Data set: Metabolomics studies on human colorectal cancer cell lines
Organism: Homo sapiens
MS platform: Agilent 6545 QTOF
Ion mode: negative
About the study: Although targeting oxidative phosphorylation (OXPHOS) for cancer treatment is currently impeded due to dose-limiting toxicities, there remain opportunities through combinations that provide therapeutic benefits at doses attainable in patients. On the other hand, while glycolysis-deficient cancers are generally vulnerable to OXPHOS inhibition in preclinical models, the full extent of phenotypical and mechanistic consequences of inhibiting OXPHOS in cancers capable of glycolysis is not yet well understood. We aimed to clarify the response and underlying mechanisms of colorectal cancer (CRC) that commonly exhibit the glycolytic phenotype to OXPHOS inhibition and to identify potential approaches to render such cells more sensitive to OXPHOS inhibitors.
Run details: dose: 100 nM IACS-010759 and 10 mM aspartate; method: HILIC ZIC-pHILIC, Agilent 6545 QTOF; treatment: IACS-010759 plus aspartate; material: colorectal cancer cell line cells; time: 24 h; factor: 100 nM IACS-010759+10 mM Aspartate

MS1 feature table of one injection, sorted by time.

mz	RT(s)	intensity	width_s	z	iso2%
94.005	126	2.6e3	11	-	-
671.098	126	2.6e3	7	-	-
871.185	126	2.4e3	6	-	-
445.072	126	2.2e3	5	-	-
744.120	126	2.0e3	4	-	-
224.021	127	8.5e3	8	-	-
451.101	127	6.8e3	9	-	-
352.075	127	4.5e3	5	-	-
483.757	127	4.4e3	7	-	-
547.104	127	4.2e3	5	-	-
121.029	127	4.2e3	11	-	-
334.544	127	3.5e3	6	-	-
472.086	127	2.9e3	6	-	-
326.535	127	2.9e3	5	-	-
121.043	127	2.4e3	14	-	-
303.133	127	2.2e3	6	-	-
239.158	127	2.2e3	50	-	-
208.025	127	8.1e3	12	-	-
225.021	127	4.4e3	8	-	-
206.027	127	3.2e3	9	-	-
158.010	127	2.3e3	11	-	-
335.043	128	3.6e3	11	-	-
394.997	128	3.0e3	8	-	-
141.924	128	2.8e3	66	-	-
241.002	128	2.4e3	4	-	-
594.988	128	2.2e3	5	-	-
312.550	128	2.0e3	7	-	-
444.996	129	3.5e3	6	-	-
452.083	129	3.5e3	9	-	-
250.977	129	2.8e3	14	-	-
139.019	129	2.4e3	12	-	-
268.010	130	5.4e3	13	-	-
268.029	130	3.5e3	15	-	-
250.997	130	2.1e3	14	-	-
88.988	130	2.0e3	10	-	-
471.966	132	3.0e3	8	-	-
209.009	132	2.9e3	6	-	-
325.538	132	2.6e3	8	-	-
560.900	132	6.5e3	24	-	-
112.015	132	2.7e3	69	-	-
245.004	132	2.4e3	8	-	-
469.070	132	2.0e3	5	-	-
147.009	133	2.6e3	19	-	-
507.589	133	2.6e3	6	-	-
987.011	134	4.2e3	62	-	-
86.022	134	2.9e3	5	-	-
281.002	134	2.4e3	13	-	-
347.124	134	4.0e3	7	-	-
426.101	134	2.4e3	7	-	-
225.009	135	2.8e3	4	-	-
828.990	136	3.1e3	70	-	-
603.986	138	2.6e3	11	-	-
544.992	138	2.4e3	9	-	-
81.046	139	2.0e3	14	-	-
111.001	140	2.3e3	30	-	-
281.003	141	2.5e3	6	-	-
131.028	142	4.6e3	4	-	-
508.059	142	2.3e3	10	-	-
344.062	143	2.8e3	15	-	-
209.009	143	2.0e3	24	-	-
444.997	145	3.1e3	7	-	-
394.998	145	2.9e3	9	-	-
342.047	145	2.7e3	28	-	-
471.966	146	4.3e3	7	-	-
164.003	146	2.1e3	29	-	-
617.064	146	2.0e3	7	-	-
250.983	146	2.0e3	4	-	-
608.103	147	2.0e3	12	-	-
135.985	149	2.6e3	64	-	-
208.991	150	3.8e3	50	-	-
132.923	150	2.3e3	59	-	-
219.011	151	4.5e3	46	-	-
245.004	151	2.5e3	28	-	-
469.945	152	2.5e3	64	-	-
122.967	152	2.4e3	48	-	-
471.942	153	1.0e4	53	-	-
938.004	154	2.9e3	68	-	-
581.959	154	2.1e3	59	-	-
120.053	155	3.9e3	4	-	-
233.039	155	2.1e3	21	-	-
175.020	155	3.3e3	30	-	-
217.997	156	6.0e3	46	-	-
135.971	156	4.8e3	64	-	-
129.021	156	3.0e3	45	-	-
166.054	157	3.3e3	57	-	-
250.998	157	2.0e3	11	-	-
105.017	158	2.6e3	48	-	-
560.900	159	5.9e3	16	-	-
164.984	159	5.6e3	57	-	-
245.917	159	2.2e3	52	-	-
217.000	160	2.4e3	16	-	-
120.053	161	4.1e3	4	-	-
163.988	162	3.4e3	51	-	-
544.991	163	2.5e3	13	-	-
471.966	163	4.7e3	28	-	-
165.000	164	2.9e3	26	-	-
416.111	165	3.4e3	7	-	-
352.097	165	5.6e3	26	-	-
603.960	165	5.1e3	69	-	-
444.997	165	2.7e3	8	-	-
